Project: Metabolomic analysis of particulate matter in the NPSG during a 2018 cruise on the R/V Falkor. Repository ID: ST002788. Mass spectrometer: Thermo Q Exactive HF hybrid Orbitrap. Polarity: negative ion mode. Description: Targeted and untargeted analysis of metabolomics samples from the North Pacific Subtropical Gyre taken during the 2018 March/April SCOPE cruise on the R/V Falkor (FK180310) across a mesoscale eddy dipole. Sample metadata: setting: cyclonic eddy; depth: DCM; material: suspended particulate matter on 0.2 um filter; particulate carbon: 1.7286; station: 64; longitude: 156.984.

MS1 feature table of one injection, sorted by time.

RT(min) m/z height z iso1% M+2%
9.10 131.035 1.1e5 - - -
9.13 107.036 1.6e5 - - -
9.16 136.862 5.8e5 - - -
9.16 208.934 5.4e5 - - -
9.16 123.901 5.0e5 - - -
9.16 74.961 3.9e5 - - -
9.16 138.874 3.9e5 - - -
9.16 136.877 3.1e5 - - -
9.16 286.912 2.6e5 - - -
9.16 108.901 2.5e5 - - -
9.16 210.931 2.5e5 - - -
9.16 200.931 2.2e5 - - -
9.16 232.925 2.0e5 - - -
9.16 66.009 1.6e5 - - -
9.16 110.898 1.5e5 - - -
9.16 198.934 1.5e5 - - -
9.16 125.899 1.4e5 - - -
9.16 257.939 1.2e5 - - -
9.16 202.928 1.1e5 - - -
9.16 168.884 8.6e4 - - -
9.16 127.896 7.7e4 - - -
9.19 83.024 5.8e5 - - -
9.19 65.013 1.2e5 - - -
9.19 65.997 1.2e5 - - -
9.19 154.017 7.3e4 - - -
9.20 74.939 3.7e5 - - -
9.25 622.998 8.4e4 - - -
9.28 108.919 1.6e5 - - -
9.28 303.980 1.5e5 - - -
9.28 835.012 7.5e4 3 142 -
9.30 695.334 2.1e5 1 13 57
9.30 694.668 1.7e5 1 24 62
9.30 355.985 1.7e5 - - -
9.30 354.986 1.5e5 - - -
9.30 489.492 1.2e5 - - -
9.30 783.007 1.1e5 - - -
9.30 515.993 1.0e5 - - -
9.30 659.999 8.4e4 - - -
9.30 660.664 7.6e4 - - -
9.30 640.999 7.3e4 - - -
